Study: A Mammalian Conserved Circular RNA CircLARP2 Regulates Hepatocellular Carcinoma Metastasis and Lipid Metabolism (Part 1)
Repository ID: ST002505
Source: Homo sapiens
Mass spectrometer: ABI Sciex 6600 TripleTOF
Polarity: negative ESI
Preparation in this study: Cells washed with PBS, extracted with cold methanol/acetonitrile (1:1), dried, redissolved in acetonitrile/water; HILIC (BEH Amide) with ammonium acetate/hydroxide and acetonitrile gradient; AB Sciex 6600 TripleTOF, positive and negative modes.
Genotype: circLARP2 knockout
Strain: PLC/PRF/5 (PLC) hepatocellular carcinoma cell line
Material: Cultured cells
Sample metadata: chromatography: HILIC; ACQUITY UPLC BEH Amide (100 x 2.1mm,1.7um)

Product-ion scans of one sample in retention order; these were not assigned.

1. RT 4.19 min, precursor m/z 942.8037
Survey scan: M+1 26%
Product m/z: 352.942, 450.918, 452.916, 550.889, 548.893, 156.993, 354.943, 648.870, 254.965, 646.874
Relative intensity: 100, 94, 66, 55, 45, 40, 31, 19, 16, 12

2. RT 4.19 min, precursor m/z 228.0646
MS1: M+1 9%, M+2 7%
Product m/z: 130.087, 59.015
Relative intensity: 100, 4

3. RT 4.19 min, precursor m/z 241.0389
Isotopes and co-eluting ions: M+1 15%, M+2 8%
Product m/z: 130.089, 59.017
Relative intensity: 100, 3

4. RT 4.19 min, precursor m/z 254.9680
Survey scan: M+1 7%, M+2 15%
Product m/z: 59.014
Relative intensity: 100

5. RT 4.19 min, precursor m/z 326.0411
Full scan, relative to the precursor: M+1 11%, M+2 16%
Product m/z: 130.085, 59.015
Relative intensity: 100, 22

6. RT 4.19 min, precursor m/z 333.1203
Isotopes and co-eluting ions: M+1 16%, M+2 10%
Product m/z: 130.087, 164.071, 147.051, 103.057, 72.009, 59.013
Relative intensity: 100, 41, 18, 8, 3, 2

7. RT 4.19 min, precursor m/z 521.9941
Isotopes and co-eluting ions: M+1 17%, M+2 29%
Product m/z: 130.089, 228.064, 156.993, 164.071, 59.014
Relative intensity: 100, 71, 27, 11, 11

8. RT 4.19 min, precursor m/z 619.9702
Product m/z: 228.064, 130.085, 156.991, 326.037, 59.015, 229.066
Relative intensity: 100, 34, 28, 6, 4, 2

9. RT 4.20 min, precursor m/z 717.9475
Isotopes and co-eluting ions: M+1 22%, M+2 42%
Product m/z: 228.064, 156.989, 326.037, 424.015, 254.967, 130.089, 352.944, 158.990, 256.968, 59.016
Relative intensity: 100, 61, 22, 19, 11, 9, 8, 4, 3, 3

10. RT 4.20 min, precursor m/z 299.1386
Product m/z: 130.089
Relative intensity: 100

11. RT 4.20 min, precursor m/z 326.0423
Product m/z: 130.087, 59.016
Relative intensity: 100, 5

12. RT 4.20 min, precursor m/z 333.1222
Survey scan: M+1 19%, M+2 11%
Product m/z: 130.089, 164.074, 147.048, 103.054, 72.009, 59.014
Relative intensity: 100, 58, 23, 7, 6, 2

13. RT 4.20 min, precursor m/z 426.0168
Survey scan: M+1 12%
Product m/z: 130.085, 59.015, 132.947, 156.995, 228.059, 241.037
Relative intensity: 100, 12, 7, 4, 4, 3

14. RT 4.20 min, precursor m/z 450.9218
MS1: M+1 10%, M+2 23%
Product m/z: 156.991, 59.015
Relative intensity: 100, 61

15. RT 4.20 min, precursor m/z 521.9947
Product m/z: 130.087, 228.066, 156.991, 59.015
Relative intensity: 100, 72, 63, 11

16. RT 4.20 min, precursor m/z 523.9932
Product m/z: 130.087, 228.066, 156.987, 230.063, 59.015, 132.949, 158.985, 131.092
Relative intensity: 100, 62, 21, 11, 11, 7, 5, 4

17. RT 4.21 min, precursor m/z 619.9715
Product m/z: 228.064, 156.989, 130.085, 59.015, 326.039, 229.064
Relative intensity: 100, 28, 27, 4, 4, 2

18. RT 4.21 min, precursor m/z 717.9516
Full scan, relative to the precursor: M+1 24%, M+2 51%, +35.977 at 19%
Product m/z: 228.066, 156.993, 424.015, 326.037, 130.085, 352.944, 254.969
Relative intensity: 100, 28, 20, 17, 11, 6, 5

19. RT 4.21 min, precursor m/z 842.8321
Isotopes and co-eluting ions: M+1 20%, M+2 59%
Product m/z: 352.944, 450.924, 156.991, 254.967, 228.066, 548.902, 130.085, 326.037, 424.015
Relative intensity: 100, 51, 50, 19, 12, 10, 3, 3, 2

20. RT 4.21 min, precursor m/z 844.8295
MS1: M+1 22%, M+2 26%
Product m/z: 352.944, 156.991, 354.943, 450.921, 452.919, 254.967, 550.903, 256.966, 548.902, 158.990
Relative intensity: 100, 54, 45, 44, 40, 25, 10, 8, 8, 7

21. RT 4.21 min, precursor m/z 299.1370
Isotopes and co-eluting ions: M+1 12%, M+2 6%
Product m/z: 130.087
Relative intensity: 100

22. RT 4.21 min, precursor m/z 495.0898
Product m/z: 130.087, 299.130, 228.063, 131.092
Relative intensity: 100, 9, 8, 3

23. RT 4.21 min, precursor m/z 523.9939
Product m/z: 130.088, 228.065, 156.991, 230.060, 59.015, 132.949, 158.990, 131.092, 299.130
Relative intensity: 100, 51, 22, 12, 9, 7, 5, 3, 2

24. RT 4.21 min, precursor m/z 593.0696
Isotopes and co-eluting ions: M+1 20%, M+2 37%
Product m/z: 130.088, 228.061, 299.140, 156.991, 230.064, 131.090, 59.012, 229.066, 326.041, 158.990
Relative intensity: 100, 86, 80, 12, 4, 4, 3, 3, 3, 2

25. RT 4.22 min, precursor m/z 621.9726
Product m/z: 228.063, 130.085, 156.991, 230.062, 299.138, 132.945, 158.990, 229.064, 59.018, 326.039
Relative intensity: 100, 35, 33, 23, 13, 7, 5, 4, 4, 4

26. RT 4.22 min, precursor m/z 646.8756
Product m/z: 156.991, 254.969, 352.941, 59.015
Relative intensity: 100, 15, 12, 5

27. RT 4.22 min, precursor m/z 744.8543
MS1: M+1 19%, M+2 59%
Product m/z: 156.989, 352.944, 254.967, 450.917, 59.012
Relative intensity: 100, 74, 32, 12, 4

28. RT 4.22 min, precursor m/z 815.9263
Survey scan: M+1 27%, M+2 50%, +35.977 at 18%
Product m/z: 424.009, 228.063, 156.991, 352.944, 326.039, 521.992, 254.967, 450.920, 130.085, 354.939
Relative intensity: 100, 94, 73, 39, 37, 30, 19, 11, 8, 7

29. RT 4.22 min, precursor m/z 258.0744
Product m/z: 89.023, 59.016, 130.087, 60.017, 43.018, 43.025, 61.992, 61.019, 62.020
Relative intensity: 100, 43, 34, 29, 4, 4, 4, 3, 3

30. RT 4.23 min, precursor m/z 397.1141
Product m/z: 130.087, 299.133
Relative intensity: 100, 2

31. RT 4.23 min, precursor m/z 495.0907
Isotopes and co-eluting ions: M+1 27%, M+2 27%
Product m/z: 130.087, 299.138, 228.067, 131.089
Relative intensity: 100, 18, 10, 3

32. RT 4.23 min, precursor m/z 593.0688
Product m/z: 299.135, 130.088, 228.063, 156.993, 300.142, 59.015
Relative intensity: 100, 100, 75, 6, 4, 2

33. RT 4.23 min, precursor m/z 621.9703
Product m/z: 228.063, 156.991, 130.087, 230.060, 299.133, 59.014, 158.990, 229.064, 132.947, 328.036
Relative intensity: 100, 38, 34, 23, 13, 7, 6, 5, 5, 3

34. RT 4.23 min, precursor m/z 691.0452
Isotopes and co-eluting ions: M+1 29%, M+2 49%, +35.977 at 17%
Product m/z: 228.063, 299.138, 130.087, 156.991, 326.036, 230.058, 397.121, 424.017, 300.154, 495.085
Relative intensity: 100, 79, 38, 20, 6, 5, 4, 3, 2, 2

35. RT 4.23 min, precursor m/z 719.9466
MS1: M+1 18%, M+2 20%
Product m/z: 228.063, 156.993, 230.060, 326.044, 130.087, 424.017, 426.010, 299.133, 254.967, 328.039
Relative intensity: 100, 29, 19, 17, 15, 13, 12, 12, 8, 7

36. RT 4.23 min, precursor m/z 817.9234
Product m/z: 228.065, 424.015, 156.991, 426.010, 326.041, 230.060, 523.997, 352.946, 254.962, 328.034
Relative intensity: 100, 53, 33, 32, 21, 16, 15, 14, 11, 10

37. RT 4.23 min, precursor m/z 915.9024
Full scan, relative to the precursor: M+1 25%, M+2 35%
Product m/z: 424.012, 228.063, 523.990, 426.010, 521.992, 156.991, 326.039, 621.976, 352.936, 354.945
Relative intensity: 100, 73, 65, 61, 41, 40, 30, 30, 26, 25

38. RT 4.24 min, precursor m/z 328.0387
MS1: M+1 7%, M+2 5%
Product m/z: 130.087, 59.016, 132.093, 89.025
Relative intensity: 100, 6, 3, 2

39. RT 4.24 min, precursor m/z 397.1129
Product m/z: 130.087
Relative intensity: 100

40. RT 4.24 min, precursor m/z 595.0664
Product m/z: 130.087, 228.066, 299.136, 241.036, 301.137, 339.014, 230.063, 204.022, 132.947, 156.991
Relative intensity: 100, 66, 62, 35, 29, 20, 15, 7, 5, 5

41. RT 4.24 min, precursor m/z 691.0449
Product m/z: 228.066, 299.133, 130.085, 156.989, 326.037, 397.111, 241.039, 300.133, 301.139, 495.080
Relative intensity: 100, 90, 34, 10, 6, 6, 4, 2, 2, 2

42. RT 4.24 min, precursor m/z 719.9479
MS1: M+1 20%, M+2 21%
Product m/z: 228.064, 156.993, 299.136, 326.034, 230.058, 130.089, 426.011, 424.015, 158.990, 328.034
Relative intensity: 100, 36, 17, 17, 16, 13, 12, 12, 8, 8

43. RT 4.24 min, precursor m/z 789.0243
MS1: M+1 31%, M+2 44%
Product m/z: 228.061, 299.140, 424.015, 495.089, 326.037, 397.111, 130.087, 156.989, 230.058, 593.056
Relative intensity: 100, 76, 29, 28, 28, 16, 16, 16, 8, 5

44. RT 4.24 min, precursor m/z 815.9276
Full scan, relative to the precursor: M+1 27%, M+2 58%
Product m/z: 228.064, 424.018, 156.989, 521.989, 326.039, 352.947, 299.138, 254.967, 450.924, 130.087
Relative intensity: 100, 88, 36, 33, 30, 22, 11, 8, 7, 4

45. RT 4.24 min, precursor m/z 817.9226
Product m/z: 228.064, 424.012, 426.011, 156.991, 326.032, 352.941, 521.986, 524.001, 130.087, 354.945
Relative intensity: 100, 94, 57, 38, 35, 24, 18, 15, 12, 11

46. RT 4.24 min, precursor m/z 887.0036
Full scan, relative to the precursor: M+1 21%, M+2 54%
Product m/z: 424.012, 495.089, 228.064, 326.042, 299.131, 593.063, 521.986, 156.987, 397.116, 352.944
Relative intensity: 100, 86, 67, 36, 35, 34, 23, 22, 18, 16

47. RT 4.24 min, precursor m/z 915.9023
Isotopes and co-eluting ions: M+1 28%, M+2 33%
Product m/z: 424.018, 228.066, 523.988, 522.002, 426.002, 621.963, 326.032, 495.086, 352.947, 452.919
Relative intensity: 100, 70, 61, 59, 50, 46, 45, 36, 36, 32

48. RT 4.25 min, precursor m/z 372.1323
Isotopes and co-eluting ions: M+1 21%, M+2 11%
Product m/z: 203.090, 130.095, 116.054, 241.041, 130.063, 142.071, 159.097, 186.056, 72.006, 74.024
Relative intensity: 100, 63, 51, 45, 11, 11, 11, 11, 5, 5

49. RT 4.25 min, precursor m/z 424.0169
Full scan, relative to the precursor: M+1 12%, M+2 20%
Product m/z: 130.089, 59.015, 228.066, 156.989
Relative intensity: 100, 6, 5, 3

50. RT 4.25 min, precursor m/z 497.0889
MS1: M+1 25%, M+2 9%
Product m/z: 130.085, 241.036, 203.084, 228.068, 299.136, 131.092, 59.017
Relative intensity: 100, 12, 7, 6, 5, 3, 3

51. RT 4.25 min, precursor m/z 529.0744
Product m/z: 164.073, 130.087, 333.121, 241.036, 228.066, 134.943, 147.048, 299.128, 59.017, 204.018
Relative intensity: 100, 71, 27, 10, 9, 4, 4, 4, 3, 3

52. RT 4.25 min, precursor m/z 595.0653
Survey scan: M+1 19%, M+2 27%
Product m/z: 299.138, 130.087, 228.061, 301.137, 230.065, 241.034, 339.001, 156.993, 300.138, 204.018
Relative intensity: 100, 88, 87, 33, 26, 18, 14, 8, 6, 5

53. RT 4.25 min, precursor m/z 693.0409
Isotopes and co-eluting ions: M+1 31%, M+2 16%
Product m/z: 299.136, 228.064, 130.085, 301.134, 339.014, 230.065, 156.987, 326.042, 241.039, 300.133
Relative intensity: 100, 90, 41, 25, 17, 17, 9, 6, 5, 4

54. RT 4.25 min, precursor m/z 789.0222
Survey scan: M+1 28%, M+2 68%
Product m/z: 299.136, 228.061, 495.086, 424.012, 326.039, 397.111, 130.087, 156.993, 301.134, 593.070
Relative intensity: 100, 98, 37, 28, 28, 21, 14, 10, 6, 5

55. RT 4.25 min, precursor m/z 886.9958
Product m/z: 228.064, 299.133, 495.083, 424.015, 593.067, 397.113, 326.034, 521.999, 156.991, 352.944
Relative intensity: 100, 89, 79, 67, 41, 30, 30, 23, 15, 11

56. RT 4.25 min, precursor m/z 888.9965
Product m/z: 228.064, 424.021, 495.083, 299.136, 497.102, 326.032, 595.057, 593.080, 426.020, 534.961
Relative intensity: 100, 72, 62, 51, 32, 28, 22, 22, 20, 15

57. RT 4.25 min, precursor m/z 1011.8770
Product m/z: 521.983, 619.974, 424.007, 352.939, 717.946, 228.066, 450.924, 156.989, 326.047, 548.889
Relative intensity: 100, 92, 74, 40, 40, 30, 28, 25, 22, 22

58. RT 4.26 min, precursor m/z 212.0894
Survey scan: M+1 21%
Product m/z: 130.089, 59.014, 88.037
Relative intensity: 100, 6, 6

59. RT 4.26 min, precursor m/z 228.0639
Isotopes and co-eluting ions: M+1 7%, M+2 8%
Product m/z: 130.087, 59.014
Relative intensity: 100, 4

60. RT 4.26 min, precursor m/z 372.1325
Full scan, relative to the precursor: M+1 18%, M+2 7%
Product m/z: 203.082, 130.087, 241.030, 116.050, 146.050, 142.068, 159.093, 74.025, 190.074, 88.044
Relative intensity: 100, 71, 37, 25, 21, 14, 14, 11, 8, 6

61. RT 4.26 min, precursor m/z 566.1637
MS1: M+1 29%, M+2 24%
Product m/z: 130.087, 299.136, 228.062, 241.037, 131.089, 272.096, 130.053, 300.136
Relative intensity: 100, 92, 15, 3, 3, 3, 3, 2

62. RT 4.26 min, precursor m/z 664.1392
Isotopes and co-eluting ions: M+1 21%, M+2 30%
Product m/z: 299.136, 130.089, 228.057, 300.131
Relative intensity: 100, 29, 19, 2

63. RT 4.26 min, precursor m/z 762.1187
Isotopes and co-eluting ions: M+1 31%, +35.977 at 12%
Product m/z: 299.138, 228.064, 130.087, 397.117, 495.090, 566.165, 468.184, 300.133
Relative intensity: 100, 27, 13, 8, 6, 5, 4, 3

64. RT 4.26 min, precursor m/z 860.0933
Product m/z: 299.136, 228.064, 495.087, 566.165, 397.114, 326.037, 424.007, 593.074, 664.121, 130.087
Relative intensity: 100, 49, 28, 22, 16, 11, 9, 7, 6, 5

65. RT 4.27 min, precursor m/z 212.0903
Product m/z: 130.087, 59.016, 88.037
Relative intensity: 100, 12, 6

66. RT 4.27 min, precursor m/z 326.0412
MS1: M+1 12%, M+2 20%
Product m/z: 130.087, 59.015
Relative intensity: 100, 6

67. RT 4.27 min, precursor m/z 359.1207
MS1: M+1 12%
Product m/z: 146.044, 130.087, 164.071, 190.074, 102.058, 89.023, 59.014, 147.043, 43.018, 58.032
Relative intensity: 100, 31, 28, 22, 12, 5, 4, 3, 2, 2

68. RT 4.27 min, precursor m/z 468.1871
Product m/z: 130.086, 299.141, 146.048, 164.073, 130.052, 131.087, 190.068, 272.098
Relative intensity: 100, 16, 14, 3, 3, 3, 3, 3

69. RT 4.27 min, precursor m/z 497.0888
Product m/z: 130.087, 299.134, 241.032, 228.064, 301.132, 204.024, 131.091, 130.049, 132.944
Relative intensity: 100, 22, 13, 7, 6, 4, 3, 2, 2

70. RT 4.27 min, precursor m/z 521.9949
Product m/z: 130.087, 228.062, 156.989, 59.014
Relative intensity: 100, 73, 26, 10

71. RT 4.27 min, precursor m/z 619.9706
Product m/z: 228.064, 130.086, 156.991, 326.045, 254.963
Relative intensity: 100, 44, 25, 4, 3

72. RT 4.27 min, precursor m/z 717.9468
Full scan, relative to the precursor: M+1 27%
Product m/z: 228.064, 156.991, 424.013, 326.035, 130.087, 254.961, 352.945, 229.066, 521.987
Relative intensity: 100, 30, 25, 19, 9, 8, 7, 2, 2

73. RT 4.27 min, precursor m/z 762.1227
Product m/z: 299.138, 228.062, 130.089, 326.042, 397.114, 468.184, 566.165, 495.081, 156.989, 566.145
Relative intensity: 100, 67, 15, 15, 12, 10, 9, 9, 7, 6

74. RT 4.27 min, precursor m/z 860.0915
Product m/z: 299.136, 228.062, 566.148, 495.081, 397.105, 468.184, 299.102, 593.071, 130.084, 326.042
Relative intensity: 100, 33, 28, 22, 11, 9, 6, 5, 4, 4

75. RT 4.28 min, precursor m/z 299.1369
Product m/z: 130.087, 88.042
Relative intensity: 100, 3

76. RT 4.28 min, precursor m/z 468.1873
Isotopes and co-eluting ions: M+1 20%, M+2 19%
Product m/z: 130.089, 164.071, 299.136, 147.045
Relative intensity: 100, 24, 15, 8

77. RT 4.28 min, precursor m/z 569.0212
Product m/z: 130.089, 299.138, 204.018, 131.092, 300.145, 132.946, 241.034, 302.150, 164.075, 228.059
Relative intensity: 100, 31, 29, 12, 10, 6, 6, 6, 4, 4

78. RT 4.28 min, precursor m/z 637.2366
Product m/z: 299.136, 130.085, 300.138
Relative intensity: 100, 37, 4

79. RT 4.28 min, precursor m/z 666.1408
Product m/z: 299.133, 130.087, 301.139, 228.062, 300.133, 204.022, 230.069, 410.087
Relative intensity: 100, 26, 15, 9, 7, 2, 2, 2

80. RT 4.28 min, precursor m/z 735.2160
Product m/z: 299.133, 130.087, 228.062, 299.104, 300.133, 468.199
Relative intensity: 100, 13, 8, 4, 4, 3

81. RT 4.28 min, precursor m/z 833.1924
Product m/z: 299.138, 228.062, 130.085, 468.190, 566.151, 397.111, 637.247, 299.094, 300.145, 495.083
Relative intensity: 100, 14, 12, 10, 9, 9, 8, 4, 4, 3

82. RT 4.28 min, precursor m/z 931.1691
Product m/z: 299.138, 566.158, 664.139, 468.180, 495.080, 735.245, 228.057, 397.111, 637.215, 735.214
Relative intensity: 100, 49, 14, 12, 12, 11, 9, 9, 9, 9

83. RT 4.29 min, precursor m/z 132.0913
Product m/z: 90.046
Relative intensity: 100

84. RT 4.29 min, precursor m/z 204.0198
Product m/z: 130.087, 74.024, 82.065, 88.038, 116.050, 116.056, 117.052, 143.066, 42.001, 84.085
Relative intensity: 100, 6, 6, 6, 6, 6, 6, 6, 3, 3

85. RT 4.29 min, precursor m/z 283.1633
Product m/z: 130.089, 89.025
Relative intensity: 100, 9

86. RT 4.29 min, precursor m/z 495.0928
Product m/z: 130.089, 89.026, 299.141, 71.015, 228.062, 59.015, 130.052, 88.041, 113.022
Relative intensity: 100, 26, 18, 10, 9, 5, 4, 3, 3

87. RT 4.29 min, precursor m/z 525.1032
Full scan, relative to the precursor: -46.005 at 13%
Product m/z: 130.087, 89.023, 258.075, 299.136, 228.066, 130.052, 131.091, 59.014, 130.906, 156.993
Relative intensity: 100, 79, 40, 15, 6, 4, 4, 2, 2, 2

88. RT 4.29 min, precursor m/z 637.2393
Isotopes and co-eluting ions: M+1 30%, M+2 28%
Product m/z: 299.136, 130.085, 258.068, 300.135
Relative intensity: 100, 48, 5, 3

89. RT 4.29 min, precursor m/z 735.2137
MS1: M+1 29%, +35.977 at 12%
Product m/z: 299.138, 130.087, 301.137, 228.064, 300.140, 468.190, 299.097
Relative intensity: 100, 21, 7, 7, 5, 3, 2

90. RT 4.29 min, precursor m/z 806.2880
Product m/z: 299.141, 468.190, 130.085, 637.240, 300.138
Relative intensity: 100, 15, 10, 4, 3

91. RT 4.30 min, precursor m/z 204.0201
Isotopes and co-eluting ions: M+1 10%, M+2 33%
Product m/z: 130.085, 117.058, 74.019, 88.040, 84.009, 84.085, 116.048, 143.068, 130.063
Relative intensity: 100, 14, 9, 9, 5, 5, 5, 5, 4

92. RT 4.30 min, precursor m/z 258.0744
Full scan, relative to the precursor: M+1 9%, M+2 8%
Product m/z: 89.025, 130.087, 43.019, 88.044
Relative intensity: 100, 31, 7, 2

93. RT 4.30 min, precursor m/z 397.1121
Product m/z: 130.089, 89.023, 59.016
Relative intensity: 100, 43, 3

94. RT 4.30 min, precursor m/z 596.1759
Product m/z: 130.087, 258.077, 89.023, 299.136, 130.052, 300.145, 131.089, 204.018, 228.061, 259.083
Relative intensity: 100, 98, 78, 46, 8, 8, 5, 5, 5, 5

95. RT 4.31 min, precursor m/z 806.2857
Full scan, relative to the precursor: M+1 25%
Product m/z: 299.131, 283.162, 468.180, 637.240, 130.085, 283.186, 258.084, 300.150, 468.153, 638.219
Relative intensity: 100, 20, 14, 8, 4, 3, 2, 2, 2, 2

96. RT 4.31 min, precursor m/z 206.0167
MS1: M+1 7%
Product m/z: 130.087, 71.011, 88.041, 59.016
Relative intensity: 100, 33, 33, 16

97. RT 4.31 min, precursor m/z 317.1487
Product m/z: 130.087, 164.069, 147.045, 103.057, 89.025, 72.009, 88.037, 146.046, 59.010, 102.052
Relative intensity: 100, 92, 60, 14, 9, 6, 6, 6, 3, 3

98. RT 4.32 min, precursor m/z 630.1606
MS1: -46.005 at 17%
Product m/z: 89.023, 164.067, 258.077, 333.116, 333.131, 292.053, 299.136, 85.026, 113.021, 130.081
Relative intensity: 100, 56, 56, 42, 42, 28, 28, 14, 14, 14

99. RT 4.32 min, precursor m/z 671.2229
Product m/z: 130.087, 333.118, 299.138, 164.075, 258.070, 89.023, 204.026, 292.060, 299.097, 130.045
Relative intensity: 100, 86, 76, 29, 10, 7, 7, 7, 7, 3

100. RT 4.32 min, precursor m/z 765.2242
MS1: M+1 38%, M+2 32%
Product m/z: 258.068, 299.141, 333.118, 130.089, 89.025, 164.071, 596.188, 130.079, 258.043, 300.133
Relative intensity: 100, 55, 29, 15, 12, 8, 8, 4, 4, 4

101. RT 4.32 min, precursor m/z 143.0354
Product m/z: 45.004, 59.011
Relative intensity: 100, 100

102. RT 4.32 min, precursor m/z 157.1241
Product m/z: 59.014
Relative intensity: 100

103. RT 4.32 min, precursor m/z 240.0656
Product m/z: 59.015, 60.017, 71.016, 72.015, 41.005, 89.022, 90.030, 103.057, 130.085, 164.065
Relative intensity: 100, 36, 36, 27, 18, 18, 18, 18, 18, 18

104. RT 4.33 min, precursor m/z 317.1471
Product m/z: 164.069, 130.089, 147.048, 72.005, 103.050, 88.044, 72.013, 91.054, 102.057, 115.019
Relative intensity: 100, 46, 37, 11, 11, 7, 4, 4, 4, 4

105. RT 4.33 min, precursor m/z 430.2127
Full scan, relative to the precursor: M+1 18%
Product m/z: 130.085, 164.071, 187.048, 59.013, 89.025, 115.019
Relative intensity: 100, 100, 100, 33, 33, 33

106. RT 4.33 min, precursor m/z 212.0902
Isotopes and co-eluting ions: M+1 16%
Product m/z: 130.085, 59.013, 84.081, 89.021
Relative intensity: 100, 5, 5, 5

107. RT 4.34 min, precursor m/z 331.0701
Product m/z: 89.029, 203.076, 142.068, 113.027, 145.032, 159.093, 74.022, 85.011, 97.031, 101.022
Relative intensity: 100, 38, 28, 19, 19, 19, 9, 9, 9, 9

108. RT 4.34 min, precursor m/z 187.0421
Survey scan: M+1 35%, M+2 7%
Product m/z: 89.030, 43.021, 85.014, 115.024, 45.002, 59.018, 85.019, 43.001, 71.015, 127.019
Relative intensity: 100, 45, 31, 25, 12, 12, 12, 6, 6, 6

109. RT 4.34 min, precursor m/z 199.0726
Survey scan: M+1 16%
Product m/z: 89.026, 115.019, 74.023, 85.009, 99.917, 116.928
Relative intensity: 100, 67, 33, 33, 33, 33

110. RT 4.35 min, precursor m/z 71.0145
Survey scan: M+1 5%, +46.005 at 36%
Product m/z: 41.009
Relative intensity: 100

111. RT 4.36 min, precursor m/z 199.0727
Product m/z: 59.016, 71.015, 89.019, 115.024, 116.923
Relative intensity: 100, 100, 50, 50, 50

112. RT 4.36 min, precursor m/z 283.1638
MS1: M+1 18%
Product m/z: 130.087, 61.992, 89.025, 103.038, 114.027, 186.050, 147.048, 151.050, 187.040, 71.010
Relative intensity: 100, 58, 7, 7, 7, 7, 4, 4, 4, 2

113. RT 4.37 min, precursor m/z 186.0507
Product m/z: 114.024, 126.024
Relative intensity: 100, 50

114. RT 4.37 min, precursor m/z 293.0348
Product m/z: 89.023, 59.014, 68.995, 71.014, 148.990, 112.987
Relative intensity: 100, 4, 3, 3, 3, 3

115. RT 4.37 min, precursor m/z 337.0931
Product m/z: 59.016, 71.018, 113.030, 113.060, 157.030, 187.036, 89.021, 115.010, 115.028, 141.013
Relative intensity: 100, 27, 27, 27, 27, 27, 14, 14, 14, 14

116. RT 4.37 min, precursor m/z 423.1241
Product m/z: 187.040, 229.130, 277.071, 367.114, 157.030, 115.024, 89.026, 273.123, 367.098, 155.083
Relative intensity: 100, 69, 49, 44, 31, 30, 26, 23, 23, 17

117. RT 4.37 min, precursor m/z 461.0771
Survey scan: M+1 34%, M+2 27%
Product m/z: 229.132, 345.069, 255.108, 301.066, 130.087, 273.121, 301.081, 367.106, 164.060, 172.119
Relative intensity: 100, 96, 42, 42, 28, 28, 28, 28, 14, 14

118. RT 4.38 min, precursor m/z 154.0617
Product m/z: 93.048
Relative intensity: 100
